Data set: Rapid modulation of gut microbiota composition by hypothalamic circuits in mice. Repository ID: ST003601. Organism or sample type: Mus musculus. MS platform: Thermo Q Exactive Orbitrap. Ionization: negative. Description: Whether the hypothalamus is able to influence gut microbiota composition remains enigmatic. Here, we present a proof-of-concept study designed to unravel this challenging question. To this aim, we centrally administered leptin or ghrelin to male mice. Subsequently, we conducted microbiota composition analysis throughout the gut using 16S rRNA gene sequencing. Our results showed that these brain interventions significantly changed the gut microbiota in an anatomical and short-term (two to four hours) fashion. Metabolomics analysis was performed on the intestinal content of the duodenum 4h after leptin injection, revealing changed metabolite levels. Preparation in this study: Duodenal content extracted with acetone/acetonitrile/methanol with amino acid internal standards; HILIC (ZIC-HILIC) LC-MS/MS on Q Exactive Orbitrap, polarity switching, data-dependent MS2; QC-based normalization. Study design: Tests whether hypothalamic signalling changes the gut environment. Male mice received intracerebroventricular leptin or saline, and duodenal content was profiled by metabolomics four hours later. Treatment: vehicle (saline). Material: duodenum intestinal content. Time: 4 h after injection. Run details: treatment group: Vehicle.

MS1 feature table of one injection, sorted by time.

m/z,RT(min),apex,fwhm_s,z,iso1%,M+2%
82.9547,27.51,3.4e4,48,-,-,-
187.8732,27.57,5.8e4,51,-,-,-
220.9272,27.57,5.7e4,132,-,-,-
193.8548,27.57,4.9e4,154,-,-,-
156.0676,27.57,4.0e4,160,-,-,-
217.8779,27.57,3.1e4,64,-,-,-
151.0624,27.57,2.2e4,38,-,-,-
183.0052,27.62,9.0e4,35,-,-,-
181.9386,27.62,8.1e4,116,-,-,-
265.8506,27.62,5.0e4,93,-,-,-
153.9011,27.62,3.8e4,32,-,-,-
68.9958,27.67,7.3e5,38,-,-,-
316.9212,27.67,2.9e5,176,-,-,-
181.9482,27.67,7.5e4,90,-,-,-
170.9453,27.67,7.0e4,116,-,-,-
295.8199,27.67,3.5e4,54,-,-,-
158.0106,27.67,3.4e4,48,-,-,-
208.9351,27.73,2.2e5,167,-,-,-
161.8436,27.73,2.0e5,298,-,-,-
332.8952,27.73,1.2e5,160,-,-,-
291.8990,27.73,7.8e4,93,-,-,-
90.9815,27.78,3.1e5,26,-,-,-
232.9319,27.78,9.0e4,58,-,-,-
132.0315,27.78,8.8e4,103,-,-,-
187.9351,27.78,6.1e4,202,-,-,-
322.8390,27.78,6.0e4,144,-,-,-
246.9273,27.78,4.9e4,103,-,-,-
295.2280,27.78,3.4e4,19,-,-,-
166.8341,27.83,1.9e5,263,-,-,-
206.9224,27.83,1.7e5,221,-,-,-
262.8829,27.83,1.5e5,106,-,-,-
165.8377,27.83,4.9e4,298,-,-,-
115.0414,27.83,4.0e4,35,-,-,-
144.0426,27.83,3.5e4,35,-,-,-
188.8586,27.83,3.3e4,35,-,-,-
453.2855,27.83,3.2e4,39,-,-,-
210.8432,27.83,3.1e4,23,-,-,-
177.9138,27.83,2.9e4,116,-,-,-
61.9751,27.83,2.4e4,26,-,-,-
231.9438,27.89,7.6e5,183,-,-,-
401.8989,27.89,9.7e4,176,-,-,-
144.0677,27.89,7.1e4,115,-,-,-
157.9718,27.89,3.8e4,55,-,-,-
127.0526,27.89,3.5e4,87,-,-,-
178.0270,27.89,3.4e4,32,-,-,-
119.0362,27.89,3.3e4,19,-,-,-
233.9304,27.89,3.3e4,51,-,-,-
73.0297,27.89,3.2e4,83,-,-,-
226.1200,27.89,3.1e4,26,-,-,-
169.0631,27.89,3.0e4,29,-,-,-
68.9958,27.94,7.5e5,32,-,-,-
91.0282,27.94,2.9e5,45,-,-,-
349.8580,27.94,6.2e4,144,-,-,-
192.0675,27.94,5.4e4,106,-,-,-
202.9298,27.94,4.3e4,74,-,-,-
286.1407,27.94,3.7e4,48,-,-,-
160.0627,27.94,2.9e4,19,-,-,-
139.8740,27.94,2.8e4,32,-,-,-
262.9372,28.00,4.2e4,135,-,-,-
182.9969,28.05,2.3e5,164,-,-,-
137.0256,28.05,6.3e4,58,-,-,-
390.8540,28.05,5.3e4,154,-,-,-
280.8540,28.05,5.2e4,151,-,-,-
201.9977,28.05,3.9e4,26,-,-,-
188.9337,28.05,3.6e4,29,-,-,-
172.9424,28.05,3.5e4,67,-,-,-
265.9117,28.05,3.5e4,71,-,-,-
222.9031,28.05,3.4e4,42,-,-,-
264.8801,28.10,8.8e4,93,-,-,-
91.0140,28.10,8.7e4,103,-,-,-
363.8348,28.10,5.8e4,80,-,-,-
148.9812,28.10,4.1e4,58,-,-,-
117.9299,28.10,3.9e4,26,-,-,-
236.0053,28.10,3.4e4,55,-,-,-
86.0001,28.16,7.5e5,109,-,-,-
90.9808,28.16,3.1e5,39,-,-,-
222.8963,28.16,3.9e4,248,-,-,-
183.8494,28.16,3.2e4,16,-,-,-
248.9219,28.21,6.9e5,180,-,-,-
229.9375,28.21,4.9e4,131,-,-,-
119.9501,28.21,4.3e4,74,-,-,-
295.8200,28.21,4.3e4,77,-,-,-
237.9504,28.21,3.8e4,38,-,-,-
191.0205,28.21,2.7e4,26,-,-,-
305.8761,28.26,8.9e4,154,-,-,-
320.8421,28.26,5.2e4,164,-,-,-
207.8375,28.26,4.5e4,67,-,-,-
267.8477,28.26,3.4e4,26,-,-,-
304.2361,28.32,3.7e4,109,-,-,-
166.8618,28.32,3.0e4,26,-,-,-
146.0373,28.32,2.3e4,29,-,-,-
156.0062,28.37,6.9e4,61,-,-,-
160.0415,28.37,3.2e4,29,-,-,-
182.9828,28.42,2.9e5,58,-,-,-
216.8815,28.42,9.8e4,87,-,-,-
101.0255,28.42,4.5e4,80,-,-,-
173.0576,28.42,3.6e4,138,-,-,-
258.9429,28.42,2.9e4,32,-,-,-
129.9375,28.42,2.3e4,29,-,-,-
139.8740,28.42,2.0e4,35,-,-,-
132.8691,28.48,6.8e5,593,-,-,-
71.0139,28.48,2.5e5,189,-,-,-
125.9301,28.48,1.2e5,67,-,-,-
183.0053,28.48,1.1e5,99,-,-,-
514.2833,28.48,1.0e5,16,-,-,-
223.9005,28.48,9.1e4,151,-,-,-
203.9373,28.48,8.2e4,183,-,-,-
187.1095,28.48,5.2e4,144,-,-,-
325.2387,28.48,3.7e4,122,-,-,-
159.8463,28.53,7.1e4,122,-,-,-
180.0674,28.53,4.0e4,61,-,-,-
400.2791,28.53,3.6e4,109,-,-,-
282.8413,28.53,2.9e4,42,-,-,-
90.9813,28.58,2.4e5,32,-,-,-
91.0284,28.58,1.6e5,32,-,-,-
249.9219,28.58,8.5e4,90,-,-,-
261.8129,28.58,4.5e4,58,-,-,-
187.8721,28.58,4.0e4,32,-,-,-
164.9950,28.58,2.1e4,22,-,-,-
197.8086,28.64,4.1e5,135,-,-,-
73.9707,28.64,4.3e4,38,-,-,-
154.0005,28.64,2.5e4,38,-,-,-
169.8353,28.64,2.4e4,13,-,-,-
91.0102,28.69,1.8e5,19,-,-,-
229.0038,28.69,1.6e5,273,-,-,-
183.0005,28.69,1.1e5,77,-,-,-
316.9109,28.69,2.9e4,48,-,-,-
131.0474,28.69,2.9e4,19,-,-,-
237.8614,28.74,7.9e4,132,-,-,-
119.0362,28.74,4.1e4,38,-,-,-
247.9887,28.74,3.8e4,32,-,-,-
271.2276,28.74,3.8e4,38,-,-,-
286.1405,28.74,2.7e4,26,-,-,-
199.8057,28.80,2.0e5,138,-,-,-
228.9851,28.80,1.6e5,83,-,-,-
115.0050,28.80,1.2e5,112,-,-,-
187.9425,28.80,8.7e4,176,-,-,-
156.0676,28.80,4.3e4,86,-,-,-
450.2858,28.80,4.0e4,77,-,-,-
255.2327,28.80,3.1e4,19,-,-,-
172.0987,28.80,2.7e4,13,-,-,-
195.8115,28.85,3.3e5,131,-,-,-
182.9819,28.85,3.2e5,64,-,-,-
182.9778,28.85,1.1e5,26,-,-,-
183.0571,28.85,6.2e4,35,-,-,-
141.0318,28.85,4.4e4,106,-,-,-
222.9030,28.85,3.1e4,64,-,-,-
185.0574,28.85,3.1e4,67,-,-,-
188.0106,28.85,2.4e4,19,-,-,-
173.0468,28.85,2.2e4,16,-,-,-
146.9609,28.90,7.5e4,29,-,-,-
140.0114,28.90,5.0e4,122,-,-,-
204.9326,28.90,4.0e4,157,-,-,-
62.0013,28.90,3.2e4,176,-,-,-
396.1468,28.90,2.5e4,26,-,-,-
368.2805,28.90,2.5e4,32,-,-,-
91.0276,28.96,2.6e5,42,-,-,-
137.0368,28.96,1.0e5,67,-,-,-
91.0146,28.96,8.7e4,48,-,-,-
201.8026,28.96,4.9e4,131,-,-,-
94.0121,28.96,4.4e4,35,-,-,-
209.9347,28.96,3.6e4,26,-,-,-
191.0203,28.96,3.1e4,16,-,-,-
185.8967,28.96,2.1e4,19,-,-,-
198.0891,28.96,2.0e4,26,-,-,-
182.9812,29.01,2.5e5,99,-,-,-
90.9805,29.01,2.1e5,19,-,-,-
183.0548,29.01,7.0e4,103,-,-,-
90.9906,29.01,5.9e4,39,-,-,-
181.9005,29.01,3.9e4,39,-,-,-
210.8432,29.01,3.4e4,55,-,-,-
184.0736,29.01,2.7e4,96,-,-,-
297.1127,29.01,2.7e4,23,-,-,-
229.0130,29.06,5.6e4,29,-,-,-
137.0004,29.06,4.5e4,74,-,-,-
71.0139,29.12,2.7e5,29,-,-,-
157.8731,29.12,2.3e4,42,-,-,-
101.9820,29.17,3.3e4,55,-,-,-
117.9299,29.22,3.2e4,26,-,-,-
132.9859,29.22,2.1e4,45,-,-,-
219.0149,29.28,3.7e4,161,-,-,-
251.8384,29.28,2.9e4,26,-,-,-
143.0362,29.28,2.6e4,19,-,-,-
66.0097,29.33,3.3e5,148,-,-,-
110.9770,29.33,3.2e4,38,-,-,-
61.9752,29.33,3.0e4,264,-,-,-
145.0159,29.33,2.8e4,32,-,-,-
125.8742,29.33,2.5e4,35,-,-,-
169.0631,29.33,2.1e4,26,-,-,-
161.9146,29.33,1.9e4,29,-,-,-
182.9816,29.39,3.9e5,161,-,-,-
90.9815,29.39,1.9e5,22,-,-,-
115.0050,29.39,1.3e5,38,-,-,-
146.9736,29.39,7.3e4,51,-,-,-
92.0107,29.39,5.7e4,26,-,-,-
188.0571,29.39,3.5e4,38,-,-,-
338.8133,29.39,3.5e4,131,-,-,-
240.1355,29.39,3.0e4,35,-,-,-
131.0474,29.39,2.8e4,32,-,-,-
316.9112,29.44,2.4e4,22,-,-,-
